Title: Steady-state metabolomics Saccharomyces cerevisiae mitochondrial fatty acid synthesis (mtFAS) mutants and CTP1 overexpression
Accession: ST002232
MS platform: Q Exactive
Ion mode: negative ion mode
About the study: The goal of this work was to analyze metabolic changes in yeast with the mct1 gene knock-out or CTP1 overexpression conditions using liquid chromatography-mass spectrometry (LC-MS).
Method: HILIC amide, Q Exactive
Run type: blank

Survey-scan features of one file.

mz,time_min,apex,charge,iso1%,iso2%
330.122,1.83,9.7e5,-,-,-
297.122,1.83,8.9e5,-,-,-
270.100,1.83,8.8e5,-,-,-
278.079,1.83,8.8e5,-,-,-
108.046,1.83,8.8e5,-,-,-
108.034,1.84,9.1e5,-,-,-
136.892,1.84,3.1e6,-,-,-
106.038,1.85,2.4e6,-,-,-
97.005,1.85,2.1e6,-,-,-
374.245,1.85,1.8e6,-,-,-
255.233,1.85,1.4e6,-,-,-
223.028,1.85,1.2e6,-,-,-
112.986,1.87,1.0e6,-,-,-
162.894,1.89,8.7e5,-,-,-
263.165,1.90,2.1e6,-,-,-
273.110,1.92,9.1e5,-,-,-
249.150,1.94,1.1e6,-,-,-
136.892,1.94,3.1e6,-,-,-
82.030,1.95,4.3e6,-,-,-
134.047,1.97,1.0e6,-,-,-
101.000,1.97,1.2e6,-,-,-
106.037,1.98,2.8e6,-,-,-
136.892,1.99,3.3e6,-,-,-
103.018,2.00,1.0e6,-,-,-
252.089,2.01,8.8e5,-,-,-
106.045,2.02,3.6e6,-,-,-
106.037,2.02,2.5e6,-,-,-
106.038,2.02,2.1e6,-,-,-
106.037,2.02,1.2e6,-,-,-
106.046,2.02,1.2e6,-,-,-
81.046,2.03,4.1e6,-,-,-
94.005,2.03,2.4e6,-,-,-
207.052,2.03,9.1e5,-,-,-
153.031,2.03,9.4e5,-,-,-
293.176,2.04,1.6e6,-,-,-
101.000,2.05,1.1e6,-,-,-
103.018,2.06,1.2e6,-,-,-
265.084,2.06,1.5e6,-,-,-
319.142,2.06,1.4e6,-,-,-
134.047,2.06,1.0e6,-,-,-
106.037,2.08,1.7e6,-,-,-
263.105,2.08,1.6e6,-,-,-
318.122,2.08,1.0e6,-,-,-
188.066,2.08,9.4e5,-,-,-
283.264,2.09,9.7e5,-,-,-
293.127,2.09,2.2e6,-,-,-
280.131,2.09,2.0e6,-,-,-
270.111,2.09,1.6e6,-,-,-
268.131,2.09,1.5e6,-,-,-
186.067,2.09,1.5e6,-,-,-
265.120,2.09,1.4e6,-,-,-
262.084,2.09,1.3e6,-,-,-
344.137,2.09,1.3e6,-,-,-
160.088,2.09,1.3e6,-,-,-
321.121,2.09,1.2e6,-,-,-
254.079,2.09,1.1e6,-,-,-
225.078,2.09,1.1e6,-,-,-
323.137,2.09,1.0e6,-,-,-
320.126,2.09,9.9e5,-,-,-
335.137,2.09,9.9e5,-,-,-
307.106,2.09,9.5e5,-,-,-
304.131,2.09,9.4e5,-,-,-
298.105,2.09,9.2e5,-,-,-
277.121,2.09,9.2e5,-,-,-
331.142,2.09,8.9e5,-,-,-
264.100,2.10,4.0e6,-,-,-
222.079,2.10,3.5e6,-,-,-
278.116,2.10,3.1e6,-,-,-
253.121,2.10,2.8e6,-,-,-
268.095,2.10,2.4e6,-,-,-
254.116,2.10,2.3e6,-,-,-
305.127,2.10,2.2e6,-,-,-
291.111,2.10,2.2e6,-,-,-
176.094,2.10,2.2e6,-,-,-
241.121,2.10,2.2e6,-,-,-
279.111,2.10,2.2e6,-,-,-
215.105,2.10,2.1e6,-,-,-
282.111,2.10,2.1e6,-,-,-
269.116,2.10,2.1e6,-,-,-
236.094,2.10,2.0e6,-,-,-
235.074,2.10,1.9e6,-,-,-
202.110,2.10,1.8e6,-,-,-
292.132,2.10,1.8e6,-,-,-
303.111,2.10,1.7e6,-,-,-
317.127,2.10,1.7e6,-,-,-
281.115,2.10,1.7e6,-,-,-
271.095,2.10,1.7e6,-,-,-
280.095,2.10,1.7e6,-,-,-
296.126,2.10,1.7e6,-,-,-
332.137,2.10,1.6e6,-,-,-
290.116,2.10,1.6e6,-,-,-
284.126,2.10,1.6e6,-,-,-
279.100,2.10,1.5e6,-,-,-
308.126,2.10,1.4e6,-,-,-
307.142,2.10,1.4e6,-,-,-
281.127,2.10,1.3e6,-,-,-
242.116,2.10,1.3e6,-,-,-
277.095,2.10,1.3e6,-,-,-
306.111,2.10,1.2e6,-,-,-
256.120,2.10,1.2e6,-,-,-
